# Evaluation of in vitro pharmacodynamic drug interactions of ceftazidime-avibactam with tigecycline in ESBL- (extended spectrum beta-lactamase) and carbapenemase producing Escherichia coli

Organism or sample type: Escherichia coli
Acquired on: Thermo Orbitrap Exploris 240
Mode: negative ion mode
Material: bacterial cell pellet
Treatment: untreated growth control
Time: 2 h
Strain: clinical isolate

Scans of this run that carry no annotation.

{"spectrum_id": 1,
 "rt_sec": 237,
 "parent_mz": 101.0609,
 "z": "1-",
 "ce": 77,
 "x": [101.0609, 84.0633],
 "abundance": [999, 121]}

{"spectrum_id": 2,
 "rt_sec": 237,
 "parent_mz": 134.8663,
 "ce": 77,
 "x": [134.8657, 99.9260, 61.7734, 56.8725, 98.8092, 85.7863],
 "abundance": [999, 65, 25, 23, 21, 20]}

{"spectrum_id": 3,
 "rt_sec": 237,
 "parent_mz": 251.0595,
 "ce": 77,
 "x": [151.0259, 109.9341, 150.0193, 222.7953],
 "abundance": [999, 835, 829, 532]}

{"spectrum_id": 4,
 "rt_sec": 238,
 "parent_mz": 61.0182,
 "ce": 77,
 "x": [61.0182],
 "abundance": [999]}

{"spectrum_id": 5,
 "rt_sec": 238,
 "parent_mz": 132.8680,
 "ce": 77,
 "x": [132.8681, 58.3539, 65.0145, 110.7927, 103.3088, 86.7112, 72.4335],
 "abundance": [999, 25, 25, 22, 21, 20, 20]}

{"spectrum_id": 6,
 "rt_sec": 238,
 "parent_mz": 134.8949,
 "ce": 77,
 "x": [134.8947, 99.9259],
 "abundance": [999, 150]}

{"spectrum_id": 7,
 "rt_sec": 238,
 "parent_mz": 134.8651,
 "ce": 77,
 "x": [134.8657, 99.9259, 61.0404],
 "abundance": [999, 62, 18]}

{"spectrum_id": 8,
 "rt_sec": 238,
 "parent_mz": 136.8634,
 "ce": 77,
 "x": [136.8631, 99.9263, 93.0355, 60.0678],
 "abundance": [999, 84, 75, 64]}

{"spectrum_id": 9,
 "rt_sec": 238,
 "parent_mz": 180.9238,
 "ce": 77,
 "x": [83.0253, 41.0148, 180.9231, 76.8728],
 "abundance": [999, 272, 261, 196]}

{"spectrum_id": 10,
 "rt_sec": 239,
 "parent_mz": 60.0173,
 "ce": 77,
 "x": [60.0173],
 "abundance": [999]}

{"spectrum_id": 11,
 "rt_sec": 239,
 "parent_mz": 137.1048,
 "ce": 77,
 "x": [137.1048, 106.9755, 102.9253, 92.9772],
 "abundance": [999, 25, 23, 22]}

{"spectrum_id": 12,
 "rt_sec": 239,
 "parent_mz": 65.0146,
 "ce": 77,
 "x": [65.0146, 47.8239],
 "abundance": [999, 34]}

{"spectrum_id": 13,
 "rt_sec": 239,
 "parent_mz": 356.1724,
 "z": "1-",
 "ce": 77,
 "x": [61.9887, 74.4213, 86.1581, 121.5793, 75.3900, 85.9380, 80.9231, 79.2209, 158.3038],
 "abundance": [999, 895, 795, 773, 733, 730, 717, 709, 688]}

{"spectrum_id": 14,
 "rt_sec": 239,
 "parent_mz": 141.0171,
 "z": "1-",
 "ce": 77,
 "x": [59.0139, 70.9569, 40.0032, 42.0286],
 "abundance": [999, 15, 13, 12]}

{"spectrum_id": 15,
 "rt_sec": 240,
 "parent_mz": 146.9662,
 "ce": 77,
 "x": [61.9885, 45.9935, 71.0505, 69.0620],
 "abundance": [999, 42, 23, 22]}

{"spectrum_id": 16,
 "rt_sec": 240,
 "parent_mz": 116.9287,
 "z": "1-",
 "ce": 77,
 "x": [116.9287, 99.9259, 59.0140],
 "abundance": [999, 305, 139]}

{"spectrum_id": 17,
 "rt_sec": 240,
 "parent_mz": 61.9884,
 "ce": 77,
 "x": [61.9885, 45.9935],
 "abundance": [999, 61]}

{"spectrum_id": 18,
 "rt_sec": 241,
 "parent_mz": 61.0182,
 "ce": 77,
 "x": [61.0182],
 "abundance": [999]}

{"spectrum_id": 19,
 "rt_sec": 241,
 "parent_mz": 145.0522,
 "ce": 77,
 "x": [111.2413, 145.0515, 58.7792, 46.3406, 63.0618, 129.6242, 79.8664],
 "abundance": [999, 988, 858, 811, 795, 740, 723]}

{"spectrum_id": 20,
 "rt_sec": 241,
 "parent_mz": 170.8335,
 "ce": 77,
 "x": [170.8339, 67.9844],
 "abundance": [999, 399]}

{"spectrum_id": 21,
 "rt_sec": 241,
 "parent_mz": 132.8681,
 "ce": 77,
 "x": [132.8682, 83.7753, 50.9785, 53.0855, 46.2506],
 "abundance": [999, 22, 21, 20, 20]}

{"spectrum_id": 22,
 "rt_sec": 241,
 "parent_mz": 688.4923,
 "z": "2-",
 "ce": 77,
 "x": [253.2175, 255.2333, 196.0382, 281.2484, 688.4896, 1320.8589, 490.5636, 263.7618, 469.2831, 267.2357],
 "abundance": [999, 330, 45, 35, 31, 27, 24, 24, 23, 23]}

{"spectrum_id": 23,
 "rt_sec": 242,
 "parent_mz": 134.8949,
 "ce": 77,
 "x": [134.8947, 99.9259],
 "abundance": [999, 89]}

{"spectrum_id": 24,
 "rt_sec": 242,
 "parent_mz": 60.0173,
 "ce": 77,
 "x": [60.0173],
 "abundance": [999]}

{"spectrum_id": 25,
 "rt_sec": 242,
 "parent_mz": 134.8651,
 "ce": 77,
 "x": [134.8658, 99.9261, 109.3188, 61.5671, 107.7844, 115.5846, 70.8448, 123.4538, 46.7638, 97.5955],
 "abundance": [999, 59, 20, 18, 18, 18, 18, 18, 18, 18]}

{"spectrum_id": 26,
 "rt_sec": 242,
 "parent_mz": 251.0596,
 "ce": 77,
 "x": [57.3390, 68.1368, 51.2545, 160.1731],
 "abundance": [999, 971, 915, 875]}

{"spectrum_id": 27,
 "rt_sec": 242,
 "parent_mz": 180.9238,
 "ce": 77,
 "x": [83.0253, 128.7365, 67.0396, 159.8619],
 "abundance": [999, 189, 187, 182]}

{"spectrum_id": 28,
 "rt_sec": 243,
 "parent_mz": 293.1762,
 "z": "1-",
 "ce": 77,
 "x": [221.1550, 236.1059, 220.1473, 192.1164, 96.9605, 71.0142, 274.8822, 221.1826, 293.1803, 236.1342, 218.0951, 193.1608],
 "abundance": [999, 560, 453, 105, 53, 52, 47, 45, 39, 39, 36, 35]}

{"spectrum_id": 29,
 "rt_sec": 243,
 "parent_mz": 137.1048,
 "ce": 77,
 "x": [137.1048, 98.0645],
 "abundance": [999, 30]}

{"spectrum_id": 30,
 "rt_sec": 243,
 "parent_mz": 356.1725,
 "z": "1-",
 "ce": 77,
 "x": [61.9886, 79.9663, 71.0615, 69.0621],
 "abundance": [999, 672, 627, 589]}

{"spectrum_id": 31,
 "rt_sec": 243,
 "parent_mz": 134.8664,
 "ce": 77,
 "x": [134.8657, 99.9255, 41.0204],
 "abundance": [999, 54, 26]}

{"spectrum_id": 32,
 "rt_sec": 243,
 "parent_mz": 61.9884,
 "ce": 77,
 "x": [61.9885, 45.9936],
 "abundance": [999, 70]}

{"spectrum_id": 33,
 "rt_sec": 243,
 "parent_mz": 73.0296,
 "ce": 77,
 "x": [73.0296],
 "abundance": [999]}

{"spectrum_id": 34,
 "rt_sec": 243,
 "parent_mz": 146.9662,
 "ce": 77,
 "x": [61.9885, 45.9937, 71.0507, 119.1205, 117.1149],
 "abundance": [999, 40, 24, 18, 15]}

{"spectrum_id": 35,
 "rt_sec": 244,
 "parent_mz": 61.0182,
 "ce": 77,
 "x": [61.0182],
 "abundance": [999]}

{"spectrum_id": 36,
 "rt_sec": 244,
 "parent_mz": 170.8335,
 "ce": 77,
 "x": [170.8342, 111.5189, 41.8744, 62.1598],
 "abundance": [999, 409, 391, 340]}

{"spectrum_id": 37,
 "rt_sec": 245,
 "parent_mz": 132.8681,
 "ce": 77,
 "x": [132.8680, 76.6032, 65.0145, 44.1855, 68.4939, 67.8451, 96.6079, 54.2754],
 "abundance": [999, 30, 27, 25, 22, 22, 22, 21]}

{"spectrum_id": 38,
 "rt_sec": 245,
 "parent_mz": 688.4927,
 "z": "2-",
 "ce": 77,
 "x": [253.2175, 255.2331, 281.2483, 156.2330, 277.2672, 277.1030, 531.8115, 717.5399, 249.0580, 199.9944, 253.1837, 207.1961],
 "abundance": [999, 390, 52, 31, 28, 28, 28, 27, 26, 25, 24, 22]}

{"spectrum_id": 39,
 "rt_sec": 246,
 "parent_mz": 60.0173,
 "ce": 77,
 "x": [60.0173],
 "abundance": [999]}

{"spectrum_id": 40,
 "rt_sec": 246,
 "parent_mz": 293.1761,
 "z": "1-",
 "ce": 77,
 "x": [221.1549, 220.1471, 236.1055, 274.8816, 71.0140, 192.1165, 96.9604, 221.1828, 293.1782, 236.1337, 193.1616, 209.9358, 221.1335],
 "abundance": [999, 607, 577, 69, 68, 66, 51, 47, 41, 33, 30, 22, 15]}

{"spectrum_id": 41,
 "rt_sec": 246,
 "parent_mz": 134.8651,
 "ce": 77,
 "x": [134.8657, 99.9260, 83.6026, 96.2420, 41.5538],
 "abundance": [999, 57, 23, 23, 20]}

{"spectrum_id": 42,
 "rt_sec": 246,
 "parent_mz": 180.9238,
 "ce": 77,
 "x": [83.0254, 121.2033, 90.1542],
 "abundance": [999, 195, 195]}

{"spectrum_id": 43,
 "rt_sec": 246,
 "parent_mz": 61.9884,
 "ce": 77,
 "x": [61.9885, 45.9935],
 "abundance": [999, 69]}

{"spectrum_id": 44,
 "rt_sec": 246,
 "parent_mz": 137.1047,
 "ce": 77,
 "x": [137.1048, 99.9265],
 "abundance": [999, 38]}

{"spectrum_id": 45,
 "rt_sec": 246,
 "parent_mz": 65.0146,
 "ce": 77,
 "x": [65.0146, 45.8740],
 "abundance": [999, 35]}

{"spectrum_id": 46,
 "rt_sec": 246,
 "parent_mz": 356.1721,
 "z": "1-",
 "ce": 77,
 "x": [61.9886, 68.5401, 154.7272, 190.8667, 95.0730],
 "abundance": [999, 903, 860, 825, 801]}

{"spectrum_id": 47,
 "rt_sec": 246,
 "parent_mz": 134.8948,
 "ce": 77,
 "x": [134.8947, 99.9259, 104.4412, 60.2819, 104.3140],
 "abundance": [999, 141, 47, 43, 43]}

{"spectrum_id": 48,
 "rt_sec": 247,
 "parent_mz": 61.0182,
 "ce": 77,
 "x": [61.0182],
 "abundance": [999]}

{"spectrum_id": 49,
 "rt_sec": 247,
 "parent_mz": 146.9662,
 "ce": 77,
 "x": [61.9885, 45.9936, 71.0505, 118.1594, 75.0139],
 "abundance": [999, 64, 29, 17, 15]}

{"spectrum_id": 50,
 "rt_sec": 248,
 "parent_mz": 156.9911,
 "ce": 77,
 "x": [59.0138, 112.9232, 51.8989],
 "abundance": [999, 112, 77]}

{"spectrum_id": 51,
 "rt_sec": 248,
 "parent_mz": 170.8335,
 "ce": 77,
 "x": [170.8340, 41.2097, 43.7297],
 "abundance": [999, 367, 324]}

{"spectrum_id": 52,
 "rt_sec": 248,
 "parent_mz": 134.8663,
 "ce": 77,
 "x": [134.8657, 99.9262, 89.3596, 62.5655, 48.4713, 62.4514, 86.1612],
 "abundance": [999, 63, 22, 20, 20, 19, 18]}

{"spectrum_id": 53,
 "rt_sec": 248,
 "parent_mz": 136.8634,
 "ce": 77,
 "x": [137.1048, 136.8631, 136.8918],
 "abundance": [999, 422, 157]}

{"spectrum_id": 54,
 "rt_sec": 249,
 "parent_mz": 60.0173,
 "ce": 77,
 "x": [60.0173],
 "abundance": [999]}

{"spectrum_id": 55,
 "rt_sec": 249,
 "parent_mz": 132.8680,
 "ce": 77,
 "x": [132.8681, 109.6665, 51.1512, 65.3830, 57.4592],
 "abundance": [999, 22, 21, 20, 20]}

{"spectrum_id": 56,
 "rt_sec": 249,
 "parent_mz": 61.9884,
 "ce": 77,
 "x": [61.9885, 45.9935],
 "abundance": [999, 68]}

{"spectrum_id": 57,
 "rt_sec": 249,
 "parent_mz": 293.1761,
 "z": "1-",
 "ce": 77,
 "x": [221.1548, 236.1055, 220.1471, 192.1160, 71.0141, 274.8812, 293.1774, 96.9603, 218.0939, 212.2066],
 "abundance": [999, 590, 507, 71, 54, 44, 39, 38, 28, 23]}

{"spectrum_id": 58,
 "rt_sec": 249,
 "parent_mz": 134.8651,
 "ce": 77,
 "x": [134.8656, 99.9260, 64.3948, 43.6861, 41.3064],
 "abundance": [999, 64, 22, 22, 21]}

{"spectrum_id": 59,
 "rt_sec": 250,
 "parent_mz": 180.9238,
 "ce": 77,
 "x": [83.0251, 180.9244, 128.0250, 131.9021],
 "abundance": [999, 247, 226, 206]}

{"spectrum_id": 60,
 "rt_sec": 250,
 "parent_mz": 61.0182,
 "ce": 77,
 "x": [61.0182],
 "abundance": [999]}
